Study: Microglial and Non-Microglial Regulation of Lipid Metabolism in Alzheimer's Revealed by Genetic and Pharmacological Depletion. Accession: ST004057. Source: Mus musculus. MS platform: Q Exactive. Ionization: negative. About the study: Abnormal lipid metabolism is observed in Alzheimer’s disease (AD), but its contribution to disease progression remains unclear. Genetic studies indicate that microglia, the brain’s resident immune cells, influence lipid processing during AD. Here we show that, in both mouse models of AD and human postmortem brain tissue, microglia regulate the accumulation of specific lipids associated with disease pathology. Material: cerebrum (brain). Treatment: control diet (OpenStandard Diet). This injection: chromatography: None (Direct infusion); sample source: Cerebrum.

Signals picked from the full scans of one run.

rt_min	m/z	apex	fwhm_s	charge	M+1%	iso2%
2.96	659.548	5.1e4	2	-	-	-
2.96	870.944	5.0e4	3	-	-	-
2.96	941.802	4.8e4	3	-	-	-
2.96	776.435	4.7e4	3	-	-	-
2.96	854.496	4.6e4	4	-	-	-
2.96	976.421	4.6e4	5	-	-	-
2.96	634.947	4.4e4	7	-	-	-
2.96	876.621	4.2e4	3	-	-	-
2.96	565.518	4.2e4	8	-	-	-
2.96	821.543	4.1e4	8	-	-	-
2.96	782.495	4.1e4	3	-	-	-
2.96	768.955	3.9e4	8	-	-	-
2.96	567.272	3.4e4	8	-	-	-
2.96	806.530	3.4e4	6	-	-	-
2.96	956.921	3.3e4	9	-	-	-
2.96	771.476	3.3e4	6	-	-	-
2.96	739.379	3.2e4	8	-	-	-
2.96	876.585	2.5e4	5	-	-	-
2.97	749.994	1.4e5	4	2	95	-
2.97	739.002	1.4e5	5	2	54	-
2.97	724.987	1.4e5	6	1	48	-
2.97	881.516	1.4e5	4	-	-	-
2.97	975.919	1.2e5	8	-	-	-
2.97	688.390	1.2e5	3	-	-	-
2.97	750.542	1.2e5	2	1	53	-
2.97	643.381	1.2e5	2	1	37	-
2.97	772.526	1.1e5	3	1	70	39
2.97	943.538	9.9e4	3	-	-	-
2.97	801.403	9.4e4	8	1	48	-
2.97	726.500	9.4e4	7	-	-	-
2.97	773.491	9.2e4	4	-	-	-
2.97	817.577	9.1e4	2	-	-	-
2.97	769.501	8.4e4	4	1	41	-
2.97	581.513	8.0e4	3	-	-	-
2.97	727.507	7.9e4	15	2	100	-
2.97	806.495	7.8e4	4	1	67	-
2.97	587.319	7.2e4	8	1	41	-
2.97	758.532	7.0e4	3	-	-	-
2.97	782.432	6.8e4	2	-	-	-
2.97	684.539	6.8e4	7	1	44	-
2.97	991.914	6.8e4	3	-	-	-
2.97	591.476	6.8e4	8	1	49	-
2.97	760.946	6.6e4	9	-	-	-
2.97	720.857	6.4e4	9	-	-	-
2.97	764.522	6.2e4	3	-	-	-
2.97	567.949	6.2e4	3	-	-	-
2.97	842.588	5.7e4	4	1	70	-
2.97	821.515	5.6e4	3	-	-	-
2.97	742.537	5.5e4	3	-	-	-
2.97	726.943	5.4e4	4	-	-	-
2.97	660.387	5.4e4	3	-	-	-
2.97	712.987	5.4e4	5	-	-	-
2.97	734.469	4.9e4	18	-	-	-
2.97	790.936	4.9e4	8	-	-	-
2.97	613.301	4.9e4	8	-	-	-
2.97	593.407	4.9e4	3	-	-	-
2.97	580.962	4.8e4	8	-	-	-
2.97	815.562	4.7e4	4	-	-	-
2.97	558.954	4.6e4	3	-	-	-
2.97	744.553	4.6e4	3	-	-	-
2.97	926.424	4.6e4	7	-	-	-
2.97	812.443	4.6e4	3	-	-	-
2.97	685.516	4.6e4	4	-	-	-
2.97	647.463	4.6e4	8	-	-	-
2.97	721.500	4.6e4	4	-	-	-
2.97	565.537	4.6e4	10	-	-	-
2.97	716.521	4.5e4	3	-	-	-
2.97	808.569	4.3e4	3	-	-	-
2.97	809.612	4.3e4	3	-	-	-
2.97	818.533	4.1e4	3	-	-	-
2.97	970.937	4.1e4	4	-	-	-
2.97	800.931	4.1e4	3	-	-	-
2.97	677.850	4.0e4	3	-	-	-
2.97	727.545	3.9e4	14	-	-	-
2.97	700.525	3.8e4	12	-	-	-
2.97	710.468	3.7e4	8	2	88	-
2.97	767.937	3.6e4	6	-	-	-
2.97	868.949	3.6e4	9	-	-	-
2.97	807.548	3.5e4	16	-	-	-
2.97	900.923	3.5e4	10	-	-	-
2.97	686.855	3.5e4	8	-	-	-
2.97	729.543	3.4e4	5	-	-	-
2.97	575.466	3.3e4	9	-	-	-
2.97	569.310	3.3e4	5	-	-	-
2.97	733.484	3.0e4	4	-	-	-
2.97	617.330	2.9e4	4	-	-	-
2.97	729.456	2.9e4	8	-	-	-
2.97	586.322	2.5e4	3	-	-	-
2.97	850.928	2.5e4	4	-	-	-
2.97	696.467	2.5e4	12	-	-	-
2.97	576.447	2.5e4	4	-	-	-
3.00	834.570	5.9e4	7	-	-	-
3.00	599.320	4.6e4	7	-	-	-
3.03	623.572	3.0e4	7	-	-	-
3.03	938.831	2.3e4	5	-	-	-
3.03	721.963	1.8e4	6	-	-	-
3.03	609.453	1.7e4	4	-	-	-
3.03	775.530	1.5e4	5	-	-	-
3.05	763.508	5.7e4	6	-	-	-
3.05	831.415	1.3e4	4	-	-	-
3.07	754.573	3.0e4	8	-	-	-
3.07	554.282	1.5e4	5	-	-	-
3.07	572.331	1.5e4	6	-	-	-
3.07	867.505	1.5e4	4	-	-	-
3.08	700.536	1.9e4	4	-	-	-
3.08	600.944	1.9e4	5	-	-	-
3.09	711.979	2.1e4	6	-	-	-
3.09	870.619	1.7e4	7	-	-	-
3.10	703.402	9.0e4	3	1	43	-
3.10	917.486	6.2e4	6	-	-	-
3.10	757.383	4.9e4	6	-	-	-
3.10	976.421	4.1e4	2	-	-	-
3.10	716.521	3.1e4	7	-	-	-
3.10	678.403	3.0e4	5	-	-	-
3.10	992.416	3.0e4	5	-	-	-
3.10	719.466	2.8e4	6	-	-	-
3.10	924.925	2.8e4	4	-	-	-
3.10	760.467	2.8e4	4	-	-	-
3.10	710.431	2.8e4	15	-	-	-
3.10	850.927	2.5e4	2	-	-	-
3.10	998.828	2.3e4	4	-	-	-
3.10	795.441	2.2e4	4	-	-	-
3.10	813.446	2.2e4	3	-	-	-
3.10	862.553	2.2e4	6	-	-	-
3.10	787.566	1.9e4	8	-	-	-
3.10	853.576	1.8e4	6	-	-	-
3.10	877.624	1.5e4	5	-	-	-
3.11	834.581	5.9e4	7	-	-	-
3.11	575.466	3.9e4	7	-	-	-
3.11	913.579	3.2e4	9	-	-	-
3.11	983.810	2.8e4	8	-	-	-
3.11	911.557	2.4e4	6	-	-	-
3.11	740.939	2.4e4	5	-	-	-
3.11	644.473	2.1e4	5	-	-	-
3.11	976.782	1.9e4	4	-	-	-
3.11	710.372	1.8e4	6	-	-	-
3.14	876.933	2.0e4	3	-	-	-
3.17	933.921	1.9e4	2	-	-	-
3.17	907.531	1.7e4	14	-	-	-
3.17	976.925	1.6e4	4	-	-	-
3.18	564.278	3.4e4	5	-	-	-
3.19	904.616	1.5e5	4	-	-	-
3.19	888.479	1.4e5	4	-	-	-
3.19	565.437	1.4e5	4	1	43	-
3.19	906.632	1.4e5	4	1	52	-
3.19	688.390	1.3e5	4	-	-	-
3.19	792.934	1.3e5	5	-	-	-
3.19	724.483	1.3e5	4	1	64	-
3.19	748.985	1.3e5	4	2	124	-
3.19	958.919	1.3e5	4	1	19	-
3.19	708.435	1.3e5	4	-	-	-
3.19	739.001	1.3e5	11	1	43	-
3.19	812.541	1.2e5	4	-	-	-
3.19	643.381	1.2e5	4	1	45	-
3.19	775.545	1.2e5	4	1	30	-
3.19	721.335	1.2e5	4	-	-	-
3.19	825.930	1.2e5	4	-	-	-
3.19	820.510	1.1e5	4	3	233	-
3.19	762.506	1.1e5	4	-	-	-
3.19	772.484	1.1e5	4	2	77	-
3.19	681.441	1.1e5	5	-	-	-
3.19	875.926	1.1e5	4	-	-	-
3.19	814.558	1.1e5	4	-	-	-
3.19	801.403	1.1e5	5	1	51	-
3.19	858.925	1.1e5	5	-	-	-
3.19	973.781	1.1e5	13	-	-	-
3.19	797.531	1.0e5	4	1	50	-
3.19	804.515	1.0e5	4	-	-	-
3.19	862.605	1.0e5	10	-	-	-
3.19	784.547	9.9e4	4	-	-	-
3.19	726.541	9.9e4	4	-	-	-
3.19	749.477	9.6e4	3	-	-	-
3.19	773.530	9.3e4	4	1	45	-
3.19	742.385	9.2e4	4	-	-	-
3.19	760.985	9.1e4	5	-	-	-
3.19	750.542	9.1e4	4	-	-	-
3.19	806.495	8.8e4	4	-	-	-
3.19	908.922	8.7e4	8	-	-	-
3.19	725.993	8.7e4	5	2	108	-
3.19	699.494	8.6e4	5	1	54	-
3.19	625.942	8.2e4	5	-	-	-
3.19	564.534	8.2e4	5	-	-	-
3.19	808.928	8.0e4	3	-	-	-
3.19	910.550	8.0e4	4	1	27	-
3.19	972.831	7.8e4	4	-	-	-
3.19	713.993	7.7e4	4	2	49	-
3.19	626.949	7.6e4	4	-	-	-
3.19	591.476	7.4e4	9	-	-	-
3.19	782.432	7.2e4	8	-	-	-
3.19	809.935	7.1e4	4	-	-	-
3.19	769.500	7.0e4	5	1	63	-
3.19	802.558	6.9e4	5	1	56	-
3.19	684.539	6.9e4	3	-	-	-
3.19	942.924	6.8e4	6	-	-	-
3.19	806.545	6.8e4	6	-	-	-
3.19	944.541	6.8e4	5	-	-	-
3.19	650.401	6.7e4	3	-	-	-
3.19	723.476	6.7e4	3	-	-	-
3.19	728.009	6.6e4	4	-	-	-
3.19	587.319	6.5e4	4	1	37	-
